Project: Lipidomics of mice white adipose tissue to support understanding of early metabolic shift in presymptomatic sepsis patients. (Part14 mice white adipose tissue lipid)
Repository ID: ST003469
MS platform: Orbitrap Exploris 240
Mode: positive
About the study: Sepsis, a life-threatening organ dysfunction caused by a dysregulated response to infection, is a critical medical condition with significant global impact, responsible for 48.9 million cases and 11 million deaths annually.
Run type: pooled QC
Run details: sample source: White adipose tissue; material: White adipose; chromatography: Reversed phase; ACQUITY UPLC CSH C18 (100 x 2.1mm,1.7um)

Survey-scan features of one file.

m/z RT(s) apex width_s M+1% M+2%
359.028 634 1.1e7 12 - -
1054.351 635 5.8e7 15 - -
1000.178 635 1.3e7 12 52 27
299.062 635 9.8e6 12 29 16
1041.336 636 1.5e7 16 89 -
1026.320 637 5.1e7 15 101 83
768.554 637 2.7e7 11 45 14
736.543 639 8.1e7 10 54 14
663.454 639 1.9e7 10 49 13
680.480 640 1.3e7 10 48 -
984.237 646 5.3e7 11 93 87
834.220 658 3.7e7 10 79 65
617.514 660 1.0e7 9 46 13
634.541 661 2.8e8 8 43 10
639.496 661 6.1e7 11 44 11
655.470 661 2.9e7 12 42 15
676.588 661 9.7e6 11 50 -
662.572 661 2.2e7 10 47 11
744.554 663 2.0e7 10 48 13
1044.204 676 3.2e7 27 97 92
834.220 689 1.1e8 11 80 68
712.289 690 2.3e7 10 63 45
984.237 700 9.1e6 13 92 87
1044.204 712 2.1e7 18 96 92
984.237 731 4.7e7 12 93 86
1012.268 732 1.0e7 13 94 91
909.239 734 1.1e7 12 - -
908.239 736 1.4e7 12 - -
910.238 736 1.0e7 12 56 29
1044.203 738 2.2e7 13 94 93
684.203 741 4.7e7 11 66 50
668.263 754 1.1e7 10 66 44
898.294 756 1.8e7 12 36 10
892.299 757 6.7e8 11 - -
895.296 757 2.6e8 11 50 -
948.361 757 1.4e7 11 - -
893.299 759 5.5e8 12 88 -
897.295 759 5.2e7 12 - -
920.329 759 1.8e7 13 - -
921.330 759 1.7e7 12 78 48
949.362 760 1.2e7 12 94 -
788.616 764 5.4e7 14 50 -
908.238 766 4.2e7 11 89 77
1012.267 769 2.1e7 13 100 90
1040.299 772 2.1e7 14 96 91
818.279 775 1.0e7 12 79 62
741.195 775 9.7e6 12 74 59
984.237 786 1.1e8 8 92 87
1044.204 787 3.8e7 6 97 92
908.239 787 1.4e7 5 84 76
1100.266 787 1.2e7 7 102 107
610.541 789 2.0e8 4 40 9
615.496 789 6.0e7 4 41 10
631.470 789 1.7e7 3 44 16
1208.003 789 1.4e7 4 83 36
774.253 790 9.6e7 3 73 58
667.177 790 3.7e7 3 64 46
757.226 790 2.5e7 3 68 59
1104.337 791 1.3e7 7 55 -
1037.270 792 1.5e7 5 90 97
1072.308 792 3.5e9 5 102 100
1128.370 792 9.5e7 5 95 93
202.078 792 5.2e7 5 12 -
1094.237 792 2.9e7 3 101 74
1093.236 792 2.5e7 4 - -
1114.350 792 2.1e7 6 91 95
355.070 792 1.9e7 5 - -
1073.186 792 1.8e7 5 - -
1075.458 792 1.5e7 5 45 -
299.062 792 1.5e7 5 19 -
1075.184 792 1.3e7 5 - -
268.978 792 1.1e7 5 - -
203.086 792 1.0e7 5 - -
1075.428 792 9.0e6 5 - -
1073.113 792 9.0e6 4 274 -
1100.337 793 3.5e7 6 105 101
359.029 793 1.3e7 5 38 26
1040.301 794 3.3e7 4 101 91
967.211 794 1.8e7 4 96 100
848.272 795 2.1e8 4 82 71
1058.255 795 2.3e7 5 95 89
746.570 795 2.1e7 4 49 -
636.556 796 4.9e8 4 43 10
641.512 796 9.1e7 4 41 10
1260.034 796 2.1e7 4 87 45
664.587 796 1.7e7 3 47 -
601.519 796 1.3e7 4 47 -
619.530 796 1.2e7 4 45 -
657.486 796 2.5e7 5 38 14
1297.343 798 1.2e7 4 107 87
1296.343 798 8.8e6 5 - -
984.237 799 1.1e8 8 92 89
774.253 799 1.6e7 4 77 57
1012.266 799 9.4e6 8 92 87
892.298 803 9.4e6 5 85 67
908.239 803 3.6e7 4 87 79
1044.204 804 7.3e7 5 99 99
1100.267 804 3.5e7 6 108 100
1134.254 805 6.4e7 6 103 97
1190.316 805 2.0e7 5 110 104
758.222 805 1.9e7 3 70 60
1072.235 805 1.1e7 6 92 95
1194.221 806 2.2e7 19 114 -
924.270 807 3.7e7 3 86 73
744.206 807 2.1e7 4 68 54
1197.219 807 1.8e7 20 63 -
984.237 810 2.3e8 4 94 86
786.307 810 8.3e7 3 70 55
1040.298 810 5.2e7 4 95 91
1012.267 810 2.5e7 5 91 86
1026.284 810 1.5e7 5 95 88
967.213 810 1.3e7 3 89 83
991.185 810 9.8e6 5 60 38
990.189 810 9.1e6 5 - -
704.583 812 1.5e7 3 51 13
862.287 812 1.0e7 3 85 74
924.270 813 2.0e8 3 88 82
952.300 813 1.3e7 3 77 77
817.193 813 1.3e7 3 - -
818.194 813 1.1e7 3 - -
980.333 813 9.9e6 3 85 77
1250.283 813 9.7e6 21 115 -
819.191 813 9.1e6 4 45 27
1059.256 814 8.8e6 6 88 56
966.317 815 1.6e9 3 92 81
1022.380 815 4.2e7 3 98 93
994.348 815 2.3e7 3 94 87
1008.359 815 1.2e7 3 90 77
967.447 815 1.0e7 3 - -
889.233 815 1.0e7 3 90 71
982.258 816 6.9e7 4 98 -
1038.319 816 1.6e7 4 88 -
893.298 816 1.4e7 4 64 47
892.298 816 1.4e7 3 - -
202.078 817 5.4e7 5 10 -
1167.255 817 2.0e7 4 110 -
1147.495 817 1.8e7 4 - -
1147.461 817 1.4e7 3 - -
203.086 817 1.3e7 5 - -
299.062 817 1.0e7 6 - -
1111.286 817 1.0e7 3 107 -
1146.327 818 2.8e9 4 109 -
1202.389 818 1.1e8 5 114 -
1147.159 818 2.1e7 4 104 72
1148.191 818 2.1e7 3 57 -
1148.494 818 2.1e7 3 54 -
1188.368 818 2.0e7 5 110 81
1113.283 818 1.6e7 4 - -
355.070 818 1.3e7 6 32 16
359.028 818 1.2e7 6 38 24
1174.356 818 4.6e7 5 117 -
813.685 819 4.7e7 5 53 13
758.222 820 9.6e7 3 68 55
924.270 820 4.3e7 4 79 80
787.669 820 4.1e7 4 46 13
790.633 820 9.9e6 4 43 15
1134.255 821 6.2e7 5 101 98
1190.311 821 3.2e7 4 111 109
814.285 821 1.1e7 3 80 57
1132.273 822 1.5e7 3 93 -
684.239 822 1.3e7 3 63 42
591.496 822 1.0e7 3 39 7
742.281 822 3.7e7 3 67 52
1386.193 823 2.3e7 5 124 -
1442.256 823 1.2e7 5 137 -
730.599 823 9.8e6 5 49 17
617.512 824 2.5e7 4 44 10
612.556 825 5.3e7 4 42 10
1353.207 825 3.4e7 4 106 86
1074.307 825 1.2e7 12 - -
1212.034 825 9.9e6 3 82 33
922.291 825 2.2e8 3 86 83
1296.144 825 2.7e7 3 113 -
1352.206 825 2.5e7 4 - -
981.334 827 1.4e7 4 82 41
980.333 827 1.4e7 4 - -
925.272 827 1.5e8 3 85 48
952.301 827 1.1e7 4 81 69
890.233 827 9.6e6 4 90 43
889.233 827 9.6e6 4 - -
1132.273 827 9.3e6 6 88 -
638.572 828 1.1e8 4 45 10
643.527 828 3.1e7 4 39 10
659.501 828 9.7e6 4 39 12
1058.255 829 1.4e7 6 101 101
1086.160 831 1.5e7 3 95 100
1236.178 831 8.2e7 7 116 -
1176.210 831 7.9e7 5 115 -
1074.288 831 4.1e7 3 102 102
1292.240 831 3.6e7 5 123 -
1232.273 831 3.1e7 6 117 -
1265.207 832 9.1e6 5 - -
1267.269 833 8.7e6 5 116 -
1026.193 833 1.1e8 3 98 97
1444.382 833 8.9e6 4 133 -
664.588 834 2.1e7 3 42 12
1220.346 836 2.0e9 5 120 -
1276.408 836 1.0e8 5 125 -
1262.384 836 1.5e7 5 123 -
1221.199 836 1.2e7 4 137 -
